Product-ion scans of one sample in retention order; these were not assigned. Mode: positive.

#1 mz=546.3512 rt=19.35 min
183.9992 = 362 | 405.3183 = 46 | 487.3100 = 172 | 528.3222 = 1000 | 529.3407 = 146

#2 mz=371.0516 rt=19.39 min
116.9673 = 155 | 195.0347 = 1000 | 268.9479 = 76 | 285.0075 = 49 | 310.9945 = 92 | 329.0049 = 101 | 353.0414 = 48 | 355.0675 = 50 | 371.0515 = 56

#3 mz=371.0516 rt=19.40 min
129.1149 = 47 | 147.0203 = 52 | 194.9948 = 113 | 241.1725 = 51 | 259.1359 = 145 | 295.0130 = 51 | 311.0799 = 87 | 328.9666 = 425 | 353.0782 = 169 | 354.9802 = 1000

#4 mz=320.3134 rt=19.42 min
107.0676 = 483 | 151.1717 = 149 | 152.1774 = 91 | 184.0877 = 97 | 257.1922 = 77 | 259.8613 = 66 | 275.2034 = 1000 | 279.2011 = 66 | 302.1998 = 275 | 303.1564 = 249

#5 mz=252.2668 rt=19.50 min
95.0563 = 167 | 138.1337 = 215 | 180.1252 = 224 | 192.1456 = 295 | 195.1208 = 1000 | 196.2375 = 209 | 210.2653 = 331 | 234.1475 = 572 | 235.2233 = 442 | 236.1254 = 193

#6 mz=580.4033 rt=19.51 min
104.1065 = 795 | 105.1096 = 65 | 184.0721 = 1000 | 245.1459 = 67 | 258.1537 = 112 | 307.1286 = 125 | 464.2804 = 49 | 482.2887 = 56

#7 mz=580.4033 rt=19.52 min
184.0444 = 732 | 258.1679 = 696 | 439.3710 = 432 | 520.3021 = 577 | 521.4250 = 420 | 522.3568 = 1000 | 528.6901 = 284 | 529.3079 = 342 | 562.3179 = 981 | 563.3506 = 249

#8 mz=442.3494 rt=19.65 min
245.2688 = 559 | 270.2281 = 177 | 281.2333 = 626 | 283.1375 = 220 | 379.2800 = 244 | 382.1691 = 274 | 383.2879 = 524 | 397.3083 = 509 | 424.1905 = 604 | 425.3443 = 1000

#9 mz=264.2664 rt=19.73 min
149.0667 = 88 | 165.0731 = 97 | 176.1558 = 59 | 178.0754 = 107 | 204.1057 = 394 | 205.1391 = 69 | 220.1178 = 76 | 222.0781 = 53 | 246.1559 = 1000 | 247.2136 = 213

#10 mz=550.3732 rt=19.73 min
104.1064 = 54 | 184.0721 = 1000 | 185.0757 = 281 | 186.0763 = 178

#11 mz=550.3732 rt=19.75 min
184.0264 = 866 | 185.0083 = 280 | 186.0437 = 171 | 221.0065 = 186 | 295.1104 = 93 | 369.0846 = 142 | 443.0664 = 110 | 532.3924 = 1000 | 533.2043 = 440

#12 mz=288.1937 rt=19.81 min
106.0857 = 1000 | 178.0695 = 99 | 227.1990 = 338 | 270.2415 = 51

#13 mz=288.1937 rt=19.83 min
105.9939 = 1000 | 204.0163 = 70 | 227.2129 = 169 | 228.0653 = 223 | 231.1579 = 147 | 244.0987 = 124 | 252.2330 = 180 | 253.1730 = 101 | 270.2174 = 770 | 271.1777 = 338

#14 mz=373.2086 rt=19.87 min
281.1346 = 169 | 299.1953 = 162 | 313.1467 = 281 | 314.2415 = 103 | 315.2082 = 107 | 327.3114 = 95 | 331.0412 = 96 | 355.2974 = 343 | 357.0632 = 1000 | 373.2094 = 691

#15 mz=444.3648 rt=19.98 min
144.9772 = 338 | 163.0639 = 184 | 265.2895 = 402 | 283.0984 = 186 | 367.2123 = 606 | 385.3185 = 717 | 399.3085 = 335 | 426.2513 = 418 | 427.2252 = 330 | 429.1609 = 1000

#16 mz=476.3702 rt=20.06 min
333.2720 = 161 | 341.2930 = 170 | 369.1558 = 143 | 415.3045 = 1000 | 416.2423 = 151 | 417.2332 = 263 | 433.2924 = 854 | 458.4198 = 460 | 459.2106 = 654 | 476.3741 = 923

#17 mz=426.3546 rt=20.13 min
227.0686 = 62 | 241.1089 = 107 | 247.1818 = 117 | 255.0614 = 168 | 265.1915 = 298 | 269.1076 = 161 | 283.0912 = 208 | 297.1561 = 197 | 311.1641 = 153 | 367.2368 = 1000

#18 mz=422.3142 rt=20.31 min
195.0945 = 112 | 295.2726 = 121 | 313.2501 = 200 | 331.2353 = 191 | 363.2861 = 1000 | 364.1055 = 137 | 377.3477 = 640 | 387.3306 = 189 | 404.3354 = 448 | 405.3408 = 971

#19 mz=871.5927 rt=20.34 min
567.1537 = 104 | 589.2879 = 85 | 686.6550 = 1000 | 767.4912 = 216 | 768.3942 = 130 | 797.4744 = 383 | 814.5383 = 74 | 827.2733 = 91 | 841.3568 = 91 | 853.6654 = 492

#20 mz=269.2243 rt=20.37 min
147.0593 = 99 | 170.9868 = 69 | 173.0964 = 110 | 185.0736 = 140 | 187.0738 = 120 | 199.0540 = 105 | 213.0811 = 232 | 227.1958 = 246 | 233.1210 = 155 | 251.1469 = 1000

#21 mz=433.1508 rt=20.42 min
239.1495 = 184 | 269.0175 = 156 | 279.1460 = 251 | 318.9780 = 138 | 320.8576 = 944 | 322.8786 = 538 | 335.1443 = 856 | 377.0514 = 1000 | 415.3275 = 313 | 424.8062 = 336

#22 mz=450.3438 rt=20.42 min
95.0849 = 771 | 109.1003 = 1000 | 144.1003 = 769 | 149.0226 = 839 | 278.2815 = 983 | 296.2916 = 511 | 307.2217 = 470 | 349.2104 = 620 | 350.2112 = 523 | 391.2545 = 722

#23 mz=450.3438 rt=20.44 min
127.0789 = 214 | 148.9751 = 126 | 307.1348 = 250 | 387.2738 = 170 | 391.2002 = 496 | 392.2224 = 156 | 394.1173 = 126 | 405.2997 = 1000 | 432.1725 = 757 | 433.2418 = 376

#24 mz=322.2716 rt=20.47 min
107.0847 = 31 | 170.1074 = 27 | 188.1474 = 35 | 202.1313 = 36 | 212.1494 = 40 | 229.1554 = 38 | 230.1609 = 131 | 245.0112 = 29 | 248.1698 = 36 | 322.2692 = 1000

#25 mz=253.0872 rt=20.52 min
138.0894 = 246 | 178.1684 = 205 | 193.1373 = 129 | 194.1894 = 72 | 195.0891 = 148 | 196.1524 = 657 | 210.9088 = 250 | 217.2166 = 95 | 235.1442 = 1000 | 236.1522 = 417

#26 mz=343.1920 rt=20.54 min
119.1611 = 164 | 227.1385 = 155 | 243.1283 = 206 | 269.2039 = 182 | 283.1552 = 563 | 284.3043 = 332 | 285.1119 = 151 | 298.1961 = 200 | 325.2370 = 1000 | 326.3457 = 333

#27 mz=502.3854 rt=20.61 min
104.1065 = 422 | 367.1915 = 66 | 368.1953 = 283 | 443.2503 = 1000 | 459.2454 = 147

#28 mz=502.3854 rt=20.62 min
104.1285 = 68 | 361.3198 = 86 | 441.2479 = 160 | 442.2232 = 501 | 443.2535 = 1000 | 444.2078 = 138 | 459.2963 = 110 | 484.3046 = 116 | 485.2758 = 109

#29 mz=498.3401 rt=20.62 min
104.1066 = 586 | 105.1098 = 186 | 184.0723 = 1000 | 185.0757 = 396 | 186.0766 = 273 | 357.2988 = 79 | 480.3332 = 166 | 498.3434 = 538

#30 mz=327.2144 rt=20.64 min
98.9838 = 47 | 186.2204 = 11 | 327.2151 = 1000

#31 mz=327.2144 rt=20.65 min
174.9275 = 126 | 235.2021 = 72 | 239.2246 = 63 | 250.9269 = 1000 | 253.3173 = 69 | 267.1954 = 167 | 291.2326 = 91 | 295.3132 = 54 | 309.2596 = 307 | 310.1258 = 85

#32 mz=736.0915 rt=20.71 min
172.0144 = 230 | 184.0088 = 458 | 184.9729 = 130 | 349.2726 = 70 | 676.0475 = 1000 | 677.2856 = 42 | 718.0780 = 300 | 719.0280 = 130

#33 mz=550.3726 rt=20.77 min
184.0111 = 157 | 185.0107 = 62 | 185.9894 = 43 | 220.9951 = 64 | 295.0306 = 51 | 369.0617 = 66 | 443.0807 = 52 | 532.3380 = 1000 | 533.1526 = 203

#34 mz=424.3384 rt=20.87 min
137.1452 = 234 | 230.1813 = 96 | 269.2134 = 92 | 295.1011 = 388 | 350.2511 = 1000 | 361.2349 = 212 | 365.2734 = 541 | 379.4605 = 267 | 406.2455 = 565 | 407.2277 = 747

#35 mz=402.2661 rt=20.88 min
283.2071 = 1000 | 342.1941 = 83 | 343.1743 = 59 | 384.2303 = 73

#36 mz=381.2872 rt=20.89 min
204.1266 = 58 | 247.1792 = 56 | 269.1893 = 91 | 270.1839 = 91 | 271.1971 = 227 | 287.2106 = 205 | 288.2103 = 271 | 289.2058 = 788 | 361.2458 = 56 | 363.2492 = 1000

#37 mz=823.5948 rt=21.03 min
445.3035 = 319 | 498.2850 = 333 | 519.2468 = 438 | 543.2178 = 450 | 749.4365 = 312 | 763.4757 = 358 | 764.5332 = 782 | 765.7039 = 421 | 793.6079 = 342 | 805.5494 = 1000

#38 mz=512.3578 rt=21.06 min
104.1065 = 425 | 105.1097 = 128 | 124.9991 = 50 | 126.0906 = 99 | 184.0721 = 1000 | 185.0757 = 353 | 186.0763 = 274 | 370.3080 = 190

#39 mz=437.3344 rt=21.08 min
266.2825 = 1000 | 284.2929 = 327 | 364.2593 = 105 | 420.2847 = 329

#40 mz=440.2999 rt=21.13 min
266.2825 = 704 | 267.2860 = 378 | 268.2893 = 1000 | 284.2928 = 165 | 285.2965 = 112 | 286.2996 = 322 | 366.2646 = 96 | 422.2914 = 56

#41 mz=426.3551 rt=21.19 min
247.1900 = 129 | 255.0993 = 86 | 265.2083 = 243 | 269.1130 = 192 | 283.1576 = 193 | 297.1788 = 184 | 311.1622 = 164 | 325.1564 = 73 | 367.2941 = 1000 | 408.2338 = 74

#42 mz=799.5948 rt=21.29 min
519.3345 = 736 | 520.3499 = 288 | 622.5587 = 304 | 725.4207 = 1000 | 726.4237 = 303 | 738.6322 = 312 | 740.3662 = 225 | 741.5803 = 440 | 781.8101 = 485 | 782.5864 = 211

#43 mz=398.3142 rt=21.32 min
103.9050 = 138 | 121.8968 = 137 | 237.2186 = 267 | 280.3055 = 147 | 306.2485 = 1000 | 324.2612 = 330 | 337.2995 = 150 | 339.2502 = 678 | 365.8001 = 143 | 381.9755 = 160

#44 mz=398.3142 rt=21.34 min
137.0744 = 103 | 199.0519 = 125 | 289.2683 = 157 | 299.1339 = 1000 | 306.2520 = 199 | 325.1978 = 418 | 339.2543 = 271 | 363.2958 = 97 | 380.2797 = 499 | 381.2236 = 832

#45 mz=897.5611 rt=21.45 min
417.2263 = 133 | 460.2531 = 1000 | 583.2441 = 308 | 614.3094 = 105 | 712.6897 = 283 | 805.4858 = 98 | 836.4841 = 516 | 837.2986 = 89 | 854.5612 = 130 | 879.6708 = 103

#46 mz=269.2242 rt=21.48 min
171.1016 = 275 | 185.1079 = 310 | 187.0943 = 160 | 199.1089 = 299 | 201.1729 = 161 | 213.0863 = 273 | 223.2499 = 118 | 227.1764 = 148 | 233.2437 = 121 | 251.1693 = 1000

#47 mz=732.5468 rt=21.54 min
183.9849 = 1000 | 396.2609 = 47 | 640.5393 = 113 | 658.5520 = 56 | 714.3521 = 84

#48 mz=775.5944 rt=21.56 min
184.1131 = 303 | 473.3871 = 745 | 495.1696 = 612 | 677.7198 = 332 | 701.4589 = 1000 | 715.5603 = 378 | 717.5056 = 396 | 738.7815 = 265 | 757.4468 = 968 | 758.5497 = 375

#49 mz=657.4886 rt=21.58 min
303.1796 = 1000 | 304.1693 = 117 | 377.2542 = 357 | 378.3005 = 40 | 395.2675 = 84 | 639.4566 = 253 | 640.5017 = 89

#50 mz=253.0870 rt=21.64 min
138.0123 = 377 | 178.1724 = 159 | 179.1347 = 45 | 193.1495 = 84 | 195.0000 = 149 | 196.1124 = 795 | 210.9938 = 205 | 217.1254 = 53 | 235.1401 = 1000 | 236.1101 = 416

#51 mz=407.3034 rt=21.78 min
203.1480 = 69 | 296.1599 = 155 | 297.1871 = 239 | 313.2110 = 239 | 314.2309 = 460 | 315.2274 = 1000 | 325.2057 = 96 | 333.2212 = 107 | 388.2841 = 86 | 389.2621 = 572

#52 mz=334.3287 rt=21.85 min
107.0471 = 495 | 123.1635 = 43 | 137.0959 = 54 | 222.1512 = 74 | 243.1808 = 134 | 274.1883 = 107 | 289.1969 = 1000 | 299.1254 = 56 | 316.1996 = 231 | 317.1747 = 235

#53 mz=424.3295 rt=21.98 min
225.0616 = 51 | 295.0513 = 224 | 301.1739 = 65 | 339.2439 = 60 | 353.4283 = 103 | 364.2446 = 63 | 365.2659 = 123 | 379.2767 = 97 | 406.2430 = 260 | 407.3065 = 1000

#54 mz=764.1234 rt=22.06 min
184.0005 = 575 | 184.9801 = 101 | 409.1930 = 116 | 579.7471 = 138 | 623.5172 = 1000 | 624.9197 = 99 | 690.5314 = 79 | 706.5559 = 81 | 745.4644 = 84 | 746.4912 = 236

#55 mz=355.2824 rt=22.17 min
103.0610 = 120 | 175.0304 = 68 | 245.1869 = 270 | 247.2213 = 67 | 263.1691 = 1000 | 265.2036 = 164 | 266.9974 = 116 | 281.1740 = 304 | 337.2484 = 708 | 338.2889 = 101

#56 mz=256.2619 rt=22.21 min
130.0476 = 165 | 156.1861 = 152 | 196.1731 = 420 | 199.0862 = 106 | 209.2037 = 135 | 210.2480 = 113 | 213.2449 = 166 | 220.1787 = 100 | 238.2018 = 1000 | 239.1868 = 421

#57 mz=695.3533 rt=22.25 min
184.0395 = 222 | 353.2010 = 226 | 510.5337 = 185 | 533.3247 = 233 | 546.5231 = 158 | 552.6142 = 149 | 597.4756 = 417 | 659.6600 = 168 | 677.4370 = 1000 | 678.1931 = 177

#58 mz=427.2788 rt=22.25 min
98.1030 = 32 | 101.0585 = 55 | 111.0436 = 62 | 144.1008 = 41 | 145.0575 = 36 | 265.2527 = 58 | 353.2341 = 41 | 368.2845 = 44 | 382.6675 = 33 | 427.2785 = 1000

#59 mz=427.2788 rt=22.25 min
129.0964 = 95 | 265.2037 = 105 | 269.1166 = 1000 | 287.2316 = 217 | 324.3183 = 208 | 353.2750 = 128 | 367.2114 = 634 | 368.2991 = 332 | 369.3031 = 104 | 409.3754 = 124

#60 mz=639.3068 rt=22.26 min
393.0843 = 45 | 394.0878 = 86 | 395.0892 = 76 | 526.1803 = 166 | 527.1829 = 347 | 582.2426 = 211 | 583.2451 = 1000 | 639.3077 = 128

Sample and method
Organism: Mus musculus
Sample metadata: strain: C57BL/6J; material: lung; method: LC-MS/MS lipidomics, HSS T3 column, Velos Orbitrap, positive mode
Data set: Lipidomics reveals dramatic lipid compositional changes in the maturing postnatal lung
